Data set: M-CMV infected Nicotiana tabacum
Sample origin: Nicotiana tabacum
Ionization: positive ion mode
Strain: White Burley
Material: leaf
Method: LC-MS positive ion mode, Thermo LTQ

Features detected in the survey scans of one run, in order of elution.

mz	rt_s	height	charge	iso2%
200.5	363	2.5e4	-	-
303.5	363	2.1e4	-	-
614.3	363	2.0e4	-	-
768.7	363	1.6e4	-	-
785.4	363	1.5e4	-	-
921.7	363	1.4e4	-	-
975.8	363	1.1e4	-	-
662.1	363	9.5e3	-	-
617.7	364	2.3e4	-	-
839.7	364	1.3e4	-	-
749.2	364	1.0e4	-	-
897.9	364	9.1e3	-	-
180.9	364	5.2e4	-	-
903.3	364	2.9e4	-	-
778.9	364	2.6e4	-	-
895.7	364	1.9e4	-	-
792.0	364	1.8e4	1	-
854.8	364	1.8e4	-	-
652.4	364	1.7e4	-	-
636.4	364	1.7e4	-	-
995.9	364	1.5e4	-	-
979.9	364	1.5e4	-	-
991.8	364	1.4e4	1	-
758.5	364	1.4e4	-	-
665.8	364	1.3e4	-	-
793.9	364	1.3e4	-	-
191.3	364	1.3e4	-	-
927.2	364	1.2e4	-	-
625.9	364	9.4e3	-	-
336.5	365	4.9e4	-	-
880.0	365	4.1e4	-	-
904.1	365	3.9e4	-	-
851.8	365	3.4e4	-	-
834.6	365	3.2e4	1	-
799.7	365	2.9e4	-	-
933.8	365	2.6e4	-	-
878.8	365	2.6e4	-	-
337.5	365	2.0e4	-	-
820.8	365	2.0e4	1	-
863.7	365	1.9e4	-	-
324.5	365	1.8e4	1	-
955.9	365	1.8e4	1	-
972.0	365	1.7e4	-	-
462.1	365	1.7e4	-	-
648.5	365	1.6e4	1	-
583.7	365	1.6e4	-	-
618.9	365	1.6e4	-	-
822.8	365	1.6e4	-	-
635.1	365	1.5e4	-	-
869.5	365	1.5e4	-	-
192.1	365	1.5e4	-	-
859.9	365	1.4e4	1	-
637.6	365	1.4e4	-	-
756.4	365	1.4e4	-	-
938.8	365	1.3e4	-	-
946.0	365	1.3e4	-	-
407.5	365	1.3e4	-	-
922.2	365	1.2e4	-	-
348.3	365	1.2e4	-	-
988.5	365	1.0e4	1	-
129.0	365	9.6e3	-	-
705.9	365	5.0e4	1	-
908.6	365	4.6e4	-	-
704.9	365	4.2e4	-	-
882.3	365	3.9e4	1	-
683.8	365	3.8e4	-	-
210.2	365	3.4e4	-	-
876.9	365	3.3e4	1	-
969.9	365	3.2e4	1	-
955.3	365	2.6e4	-	-
765.8	365	2.6e4	-	-
930.0	365	2.5e4	1	-
209.2	365	2.3e4	-	-
780.8	365	2.0e4	-	-
923.7	365	2.0e4	-	-
956.7	365	1.8e4	1	-
999.7	365	1.7e4	-	-
948.9	365	1.6e4	-	-
719.9	365	1.6e4	-	-
838.8	365	1.5e4	-	-
655.9	365	1.5e4	-	-
744.6	365	1.4e4	-	-
605.8	365	1.4e4	-	-
937.9	365	1.4e4	-	-
861.9	365	1.3e4	-	-
901.8	365	1.3e4	-	-
667.8	365	1.3e4	-	-
845.8	365	1.1e4	-	-
841.6	365	1.1e4	-	-
752.8	365	1.0e4	-	-
746.3	365	9.8e3	-	-
107.0	365	9.4e3	-	-
909.6	366	4.8e4	1	-
965.3	366	4.3e4	-	-
795.8	366	4.2e4	-	-
848.9	366	3.7e4	1	-
997.0	366	3.3e4	1	-
904.7	366	3.2e4	1	-
615.8	366	2.7e4	-	-
911.8	366	2.5e4	1	-
766.7	366	2.5e4	1	-
961.7	366	2.5e4	1	-
917.8	366	2.2e4	1	-
977.7	366	2.2e4	-	-
885.2	366	2.1e4	-	-
847.9	366	2.0e4	-	-
943.9	366	2.0e4	-	-
208.2	366	2.0e4	-	-
866.5	366	1.8e4	-	-
606.7	366	1.7e4	-	-
915.9	366	1.7e4	-	-
629.6	366	1.6e4	-	-
217.2	366	1.5e4	-	-
690.6	366	1.5e4	-	-
993.8	366	1.4e4	1	-
985.7	366	1.4e4	-	-
763.9	366	1.4e4	1	-
584.6	366	1.4e4	-	-
399.4	366	1.3e4	-	-
762.4	366	1.3e4	-	-
586.6	366	1.2e4	-	-
830.7	366	1.2e4	-	-
577.8	366	1.2e4	-	-
369.5	366	1.1e4	-	-
661.6	366	1.1e4	-	-
657.5	366	1.0e4	-	-
900.3	366	9.6e3	-	-
613.6	366	2.9e4	-	-
721.8	366	2.6e4	-	-
866.1	366	2.5e4	1	-
634.0	366	2.3e4	-	-
854.1	366	2.2e4	-	-
920.0	366	1.9e4	-	-
913.9	366	1.9e4	1	-
538.2	366	1.7e4	-	-
928.1	366	1.6e4	-	-
833.8	366	1.5e4	-	-
823.8	366	1.5e4	-	-
639.7	366	1.5e4	-	-
747.2	366	1.4e4	-	-
852.8	366	1.3e4	-	-
640.6	366	1.3e4	-	-
858.2	366	1.2e4	-	-
990.8	366	1.2e4	-	-
688.2	366	1.1e4	-	-
959.3	366	1.1e4	-	-
924.3	366	1.1e4	-	-
698.3	366	1.1e4	-	-
374.7	366	9.6e3	-	-
408.5	366	9.6e3	-	-
266.3	366	9.3e3	-	-
880.8	366	3.5e4	-	-
974.9	366	1.7e4	-	-
721.3	366	1.7e4	-	-
717.5	366	1.6e4	-	-
946.6	366	1.1e4	-	-
454.2	367	4.4e4	1	9
961.0	367	4.1e4	-	-
873.9	367	2.8e4	-	-
426.3	367	2.7e4	1	-
153.1	367	2.1e4	-	-
890.1	367	1.9e4	-	-
485.2	367	1.5e4	-	-
556.9	367	1.3e4	-	-
621.0	367	1.2e4	-	-
828.6	367	5.6e4	1	-
433.5	367	4.6e4	-	-
265.1	367	4.1e4	-	-
695.2	367	3.1e4	-	-
429.5	367	1.8e4	-	-
621.8	367	1.8e4	-	-
824.2	367	1.7e4	-	-
857.3	367	1.5e4	-	-
567.7	367	1.3e4	-	-
697.5	367	1.3e4	-	-
297.2	367	1.2e4	-	-
972.6	367	1.2e4	-	-
763.6	367	1.0e4	-	-
825.7	368	3.2e4	-	-
864.9	368	2.4e4	-	-
962.4	368	1.8e4	-	-
440.3	368	1.8e4	-	-
160.3	368	1.4e4	-	-
408.0	368	1.3e4	-	-
978.2	368	1.0e4	-	-
689.3	368	2.0e4	-	-
909.2	368	1.7e4	-	-
917.1	368	1.2e4	-	-
945.2	368	1.2e4	-	-
868.1	368	1.0e4	-	-
818.9	368	2.0e4	-	-
884.3	368	1.8e4	-	-
984.7	368	1.4e4	-	-
684.6	368	1.4e4	-	-
907.3	369	4.7e4	-	-
741.7	369	2.8e4	1	-
824.6	369	1.8e4	-	-
985.3	369	1.1e4	-	-
605.9	369	1.0e4	-	-
759.6	369	1.0e4	-	-
